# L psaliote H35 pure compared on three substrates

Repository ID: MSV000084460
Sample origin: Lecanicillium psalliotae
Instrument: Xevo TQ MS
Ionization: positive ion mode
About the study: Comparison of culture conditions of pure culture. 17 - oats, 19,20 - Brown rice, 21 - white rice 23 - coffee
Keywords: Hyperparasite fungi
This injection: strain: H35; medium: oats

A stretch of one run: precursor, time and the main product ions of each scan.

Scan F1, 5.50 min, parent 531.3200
136.063|100
137.064|8

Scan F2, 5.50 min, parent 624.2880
624.290|100
509.156|5
474.119|1
492.124|1

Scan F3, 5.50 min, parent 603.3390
603.339|100
585.335|58
567.326|29
586.334|26
573.290|25
556.269|12
588.309|9
568.326|9
587.342|8
93.069|7
297.137|6
574.306|6
210.082|6
539.338|5
139.069|5
529.300|5
565.272|4
504.205|4
584.339|4
586.472|4
420.212|4
111.081|4
423.273|4
571.275|4
430.320|3
330.057|3
298.163|3
419.213|3
557.346|3

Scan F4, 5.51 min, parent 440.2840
408.324|100
382.344|64
409.326|42
422.364|27
440.288|24
323.295|19
383.349|18
404.352|15
423.287|14
392.355|14
352.309|11
421.279|9
144.076|8
423.363|8
425.306|8
410.331|7
393.355|7
126.069|6
269.196|5
340.321|5
422.281|5
299.165|4
365.317|4
253.161|4
403.262|4
247.144|4
405.285|4
187.111|4
175.112|4
324.305|4
197.134|3
357.169|3
101.072|3

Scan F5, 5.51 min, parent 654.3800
609.429|100
610.426|39
550.353|16
611.431|12
608.426|12
248.090|11
654.374|10
260.059|10
549.357|7
589.439|5
593.421|4
176.032|4
613.239|4
612.427|3
636.386|3
278.095|3
636.511|2

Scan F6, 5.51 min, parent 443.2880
385.207|100
425.295|76
263.177|64
341.019|60
407.291|39
353.182|31
404.165|30
426.309|29
425.314|22
397.306|22
342.027|21
424.311|19
427.303|19
207.031|18
387.204|17
414.101|17
402.966|16
425.275|15
232.210|15
133.102|15
402.184|15
403.211|15
401.210|15
429.092|15
408.302|14
365.191|14
312.216|14
287.206|13
401.286|13
359.029|13
302.174|13
173.097|13
429.285|13

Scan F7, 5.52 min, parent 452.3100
434.327|100
435.330|30
416.316|29
404.317|25
388.320|17
417.318|7
405.319|7
294.281|7
398.304|7
198.077|6
370.310|6
436.333|6
358.312|5
389.325|5
406.328|5
123.045|4
276.268|4
180.066|3

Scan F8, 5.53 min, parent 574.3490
180.088|100
162.077|11
181.091|8
572.527|4
490.219|4
474.185|3
488.207|2

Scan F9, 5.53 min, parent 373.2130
355.070|100
356.071|53
266.999|46
335.189|42
357.068|29
333.154|26
332.142|19
331.142|16
249.167|15
335.163|14
231.184|13
259.179|12
188.094|10
258.172|10
160.100|10
358.070|10
268.005|9
269.000|9
345.255|8
331.173|7
267.991|7
293.083|6
157.103|5
73.047|5
251.179|5
291.102|5
250.174|5
334.159|5
336.191|5
197.137|4
346.259|4
268.985|4
303.169|4
291.209|4
221.136|4
276.080|4

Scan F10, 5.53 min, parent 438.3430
423.264|100
423.293|87
299.166|64
315.159|50
421.257|45
355.161|44
377.320|44
100.075|39
170.993|35
399.206|34
357.171|32
408.319|31
422.360|29
356.179|25
253.162|25
422.279|23
392.351|23
289.141|23
281.155|23
424.293|23
382.336|22
405.263|21
351.306|21
283.259|21
81.068|20
301.175|19
243.139|19
397.213|19
162.076|19
393.357|19
423.367|18

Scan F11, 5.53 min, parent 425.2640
387.203|100
407.294|72
385.191|55
408.298|21
283.168|12
386.192|12
380.201|10
388.206|10
389.276|9
265.161|9
281.154|8
191.110|4
255.132|4
227.144|3
299.166|3
201.130|3
386.224|3
107.088|3
249.164|3
282.152|3
409.289|3
335.162|3
406.277|2
229.158|2
231.136|2
217.118|2
237.162|2
409.312|2
229.039|2
217.129|2
384.218|2

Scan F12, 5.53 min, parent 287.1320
268.979|100
255.146|74
269.979|41
227.155|37
256.155|34
249.056|31
270.974|29
252.945|26
246.074|14
226.145|13
199.123|10
249.042|9
245.123|9
247.075|8
167.861|8
270.999|8
185.112|8
260.157|7
244.118|7
143.023|7
244.094|7
228.161|7
273.139|6
246.118|6
247.041|6
244.073|6
188.032|6

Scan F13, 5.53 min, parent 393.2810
353.160|100
351.163|94
355.156|45
352.163|40
175.112|38
354.162|33
277.089|18
346.158|16
173.095|16
222.034|11
311.115|10
347.160|9
297.097|9
267.202|8
278.091|8
170.995|6
269.194|6
176.118|6
215.142|6
267.175|6
185.010|6
187.114|5
268.182|5
356.161|5
291.105|5
348.162|5
189.129|5
236.048|4
277.215|4
166.008|4
253.160|4
313.116|4
254.869|4
147.119|4
199.024|4
364.275|3

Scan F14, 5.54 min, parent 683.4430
683.440|100
387.204|42
373.087|39
636.309|37
371.174|23
651.368|21
639.333|20
637.320|19
666.346|18
441.133|18
462.375|18
387.346|17
634.344|16
666.423|15
222.088|15
345.274|15
482.372|14
540.222|14
355.067|14
317.161|14
255.058|14
636.349|13
667.398|13

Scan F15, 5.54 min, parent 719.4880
719.492|100
704.375|56
546.382|55
511.251|49
494.316|41
444.095|36
241.156|36
618.239|35
680.249|30
454.259|29
366.207|28
259.167|27
690.317|27
279.956|27
297.157|27
678.392|26
467.137|26
566.372|26
314.082|26
486.118|26
686.419|25
344.161|25
540.100|24
540.233|24
311.201|24

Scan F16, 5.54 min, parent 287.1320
268.976|100
269.980|46
247.079|23
237.140|21
255.140|20
270.980|18
271.968|15
270.966|13
269.190|12
249.984|10
171.046|10
252.949|10
245.958|10
247.037|9
200.151|9
249.048|9
185.108|9
223.148|9
255.157|9
193.011|8
227.156|8
223.045|7
217.893|7
209.095|7
204.039|7
165.913|7
236.146|7

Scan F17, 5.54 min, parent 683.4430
683.442|100
371.174|52
636.532|48
579.296|41
668.352|40
256.058|37
649.349|37
403.117|31
480.376|31
252.138|27
368.357|26
393.124|25
636.319|25
637.322|25
443.323|24
642.195|22
609.178|22
638.290|22
523.333|22
337.154|21
411.305|21
243.077|21
527.232|21
429.108|21
272.181|21
347.060|20

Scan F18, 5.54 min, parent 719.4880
719.486|100
700.432|35
340.148|32
702.435|32
442.134|32
308.293|30
701.406|29
438.268|27
297.156|27
358.120|25
661.459|25
392.209|24
704.295|23
529.642|22
636.181|22
208.068|22
499.807|22
700.342|22
568.617|21
391.015|21
640.213|21
700.523|21
606.307|20
360.057|20
628.357|20
297.040|20
687.432|19
525.212|19
486.235|18
703.298|18
598.315|18

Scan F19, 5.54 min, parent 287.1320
268.979|100
269.984|16
249.052|16
135.111|15
270.966|11
145.097|9
200.059|9
287.132|8
270.175|8
206.042|8
255.143|8
175.110|7
243.141|7
246.067|7
205.087|7
249.967|7
255.154|7
282.052|7
245.128|7
225.123|6
158.993|6
188.104|6
226.090|6
248.112|6
183.118|6
133.107|5
273.119|5
248.065|5
168.002|5

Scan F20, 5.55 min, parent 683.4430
683.445|100
371.177|68
351.151|40
300.298|39
637.299|38
644.313|38
276.262|36
250.174|35
639.418|35
645.307|33
271.079|33
387.207|33
144.104|32
634.382|32
528.209|31
485.229|30
607.849|30
450.699|30
355.072|29
440.134|28
207.043|28
263.242|26
497.253|26
309.118|26
581.784|26
255.056|25
348.161|25

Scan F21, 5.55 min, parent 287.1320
268.977|100
247.079|20
248.991|16
191.085|16
246.073|14
250.014|14
206.004|13
249.020|12
245.064|11
249.065|11
208.029|10
240.135|9
258.225|9
248.035|9
251.188|8
137.138|8
258.116|7
271.157|7
201.164|7

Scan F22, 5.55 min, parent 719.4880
678.387|100
270.071|66
702.390|45
566.621|44
687.358|39
712.354|38
491.681|37
702.512|34
236.129|33
681.267|31
180.083|31
413.083|31
449.150|31
659.823|31
460.366|30
662.394|30
668.381|30
554.319|29
248.094|28
436.156|28
345.258|27
546.495|27
297.156|27
594.166|27
412.207|27
375.309|26
677.279|26

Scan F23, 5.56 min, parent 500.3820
482.389|100
236.153|81
483.388|51
237.153|14
484.390|9
482.578|5
144.102|5
236.283|4
482.679|3

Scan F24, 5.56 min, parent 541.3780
278.160|100
260.150|44
279.163|13
236.149|11
480.369|11
170.154|8
498.379|8
144.103|7
261.153|6
481.373|4
499.383|3

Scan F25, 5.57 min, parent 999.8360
500.398|100
501.398|31
482.381|30
606.162|22
236.148|11
502.404|8
355.071|8
411.108|7
982.624|7
167.032|6
526.109|6
829.675|6
410.103|6
577.191|6
761.503|5
631.382|5
607.145|5
357.066|5
123.082|5
727.401|5
556.307|5
612.517|4
394.325|4
342.021|4
900.212|4
375.298|4
899.469|4
596.423|4
792.033|4
492.083|4
297.000|4
575.155|4
559.231|3
679.622|3
586.634|3
896.614|3

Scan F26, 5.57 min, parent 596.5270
200.166|100
578.526|51
380.349|18
348.177|16
546.352|15
579.525|13

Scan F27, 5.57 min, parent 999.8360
606.168|100
355.066|51
606.141|48
267.003|45
576.672|39
859.238|34
253.198|31
981.605|28
512.246|28
583.294|28
982.491|27
605.268|26
173.060|26
513.199|26
980.631|25
335.175|25
482.383|25
796.605|24
911.372|24
592.240|24
721.111|24
528.221|24
356.087|23
448.197|23
607.159|23
472.147|22
591.124|22
605.221|22
959.445|22
565.102|22
976.359|22
473.276|21
761.238|21
569.294|21
760.269|21
342.183|20

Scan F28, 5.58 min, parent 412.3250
374.183|100
394.339|84
372.306|81
133.104|74
326.961|69
253.192|66
271.207|54
372.140|47
281.149|46
254.205|45
328.155|45
261.045|43
395.033|43
267.168|41
396.296|40
342.140|38
234.184|36
353.174|36
393.244|34
334.185|34
371.149|34
371.180|33
371.206|32
321.156|31

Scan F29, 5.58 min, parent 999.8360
355.065|100
601.194|94
607.169|80
355.083|68
606.153|60
281.048|52
695.137|51
932.462|50
323.820|48
99.027|48
555.220|47
605.151|46
735.980|45
81.034|44
793.369|44
673.273|44
341.022|43
609.207|43
981.562|43
982.549|42
605.250|40
429.084|40
342.023|40
285.970|39
534.310|38
571.166|38
981.427|38
363.112|37
417.780|36
982.651|36
983.598|35
469.195|35
477.216|35
513.625|35
356.077|34
378.283|34

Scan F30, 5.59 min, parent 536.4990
184.169|100
497.286|86
278.161|58
184.073|41
260.148|28
498.291|26
424.208|23
185.171|17
495.277|14
340.322|13
519.286|12
426.227|12
480.368|11
497.323|11
166.086|11
519.492|10
342.210|9
425.222|8
180.102|8
520.281|8
336.326|8
440.241|8

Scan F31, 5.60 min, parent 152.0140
115.965|100
129.071|52
113.963|37
152.017|34
114.049|33
133.973|32
117.960|28
89.001|22
138.976|20
119.951|19
88.004|19
69.992|19
98.959|17
128.049|16
80.994|16
80.932|15
140.971|14

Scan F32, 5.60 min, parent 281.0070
240.230|100
266.998|55
202.049|35
201.048|27
199.151|20
159.117|20
211.154|17
145.104|16
241.884|15
267.996|14
265.154|14
200.861|12
185.133|11
227.179|11
187.146|10
173.127|10
239.904|9
267.173|8
237.166|8
213.175|8
265.022|8
241.232|8
175.151|7
102.095|7
213.881|7
201.166|7
161.137|6
223.140|6

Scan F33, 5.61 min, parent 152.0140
115.053|100
115.964|91
138.977|83
141.070|74
127.052|73
114.048|65
117.957|57
113.965|51
110.038|50
119.959|45

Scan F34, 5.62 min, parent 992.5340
990.586|100
377.317|89
395.332|68
990.547|66
554.159|52
331.083|43
555.154|35
375.302|35
396.332|33
272.084|32
330.129|25
581.149|23
499.093|23
577.295|22
253.189|22
376.294|19
580.139|18
249.160|18
286.145|18
311.243|18
252.187|18
140.075|17
598.154|17
537.141|17
312.121|16
575.296|16
576.305|16
536.163|15
805.441|15
251.176|14
287.133|14
699.342|14
394.317|14
268.189|13
949.439|13
223.026|12

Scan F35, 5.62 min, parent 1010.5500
377.325|100
1010.548|99
554.173|98
580.148|87
555.163|69
272.093|65
994.484|46
395.327|45
375.304|43
598.147|40
599.174|32
562.145|32
564.228|30
1005.283|30
522.111|28
147.122|27
331.080|27
302.918|26
375.318|25
238.883|25
617.207|25
494.354|24
301.083|24
554.147|23
708.312|23
831.470|22
617.135|22
524.221|21
377.312|21
231.072|21
779.745|21
312.233|21
630.346|21
711.715|21
475.178|20
313.062|20

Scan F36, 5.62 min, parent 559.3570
544.267|100
294.280|52
545.269|26
533.391|22
449.206|19
122.072|18
542.247|17
206.081|14
543.246|12
133.101|10
490.210|10
541.367|9
521.291|9
519.271|9
543.280|9
499.357|8
491.222|8
544.333|8
284.114|8
541.322|8
541.344|7
541.242|7
542.414|7
395.294|7
338.050|6
543.313|6

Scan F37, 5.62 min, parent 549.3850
507.308|100
508.312|47
509.320|17
509.284|11
507.269|9
394.325|8
375.307|7
372.241|7
95.052|7
534.316|6
166.084|6
463.307|6
180.101|6
511.316|5
196.112|5
140.106|5
437.241|5
510.323|5
511.286|5
137.062|4
274.156|4
508.274|4
464.206|4
510.236|4
182.148|4
533.297|4
513.264|4

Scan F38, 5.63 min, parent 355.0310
266.998|100
317.176|52
267.997|34
254.866|23
262.225|20
317.044|20
268.995|19
341.016|15
315.230|14
315.106|14
285.010|10
313.124|10
315.019|9
272.876|9
215.862|7
73.047|7
338.218|6
271.987|6
286.144|6

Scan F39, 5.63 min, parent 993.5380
991.577|100
395.328|78
272.093|76
699.351|69
331.082|60
200.162|53
377.319|51
375.304|48
991.551|45
413.251|39
577.300|39
301.075|38
655.346|38
479.252|36
500.385|31
233.129|30
507.306|29
571.311|29
455.088|29
197.128|28
658.266|28
585.211|28
337.202|27
140.074|26
508.328|26
188.962|26
337.265|25
448.220|25
374.232|25
393.318|25
191.071|25
427.119|25
205.091|24
225.984|24
735.554|23
578.228|23

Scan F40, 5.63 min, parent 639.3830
248.094|100
423.317|82
216.061|46
198.051|44
165.088|32
475.219|20
484.365|17
374.191|16
422.314|16
483.358|15
485.372|15
217.126|14
424.329|14
599.359|14
218.123|13
98.982|12
109.100|11
325.245|11
409.193|10
637.366|10
622.391|10
211.975|9
332.153|9
557.297|9
216.142|9
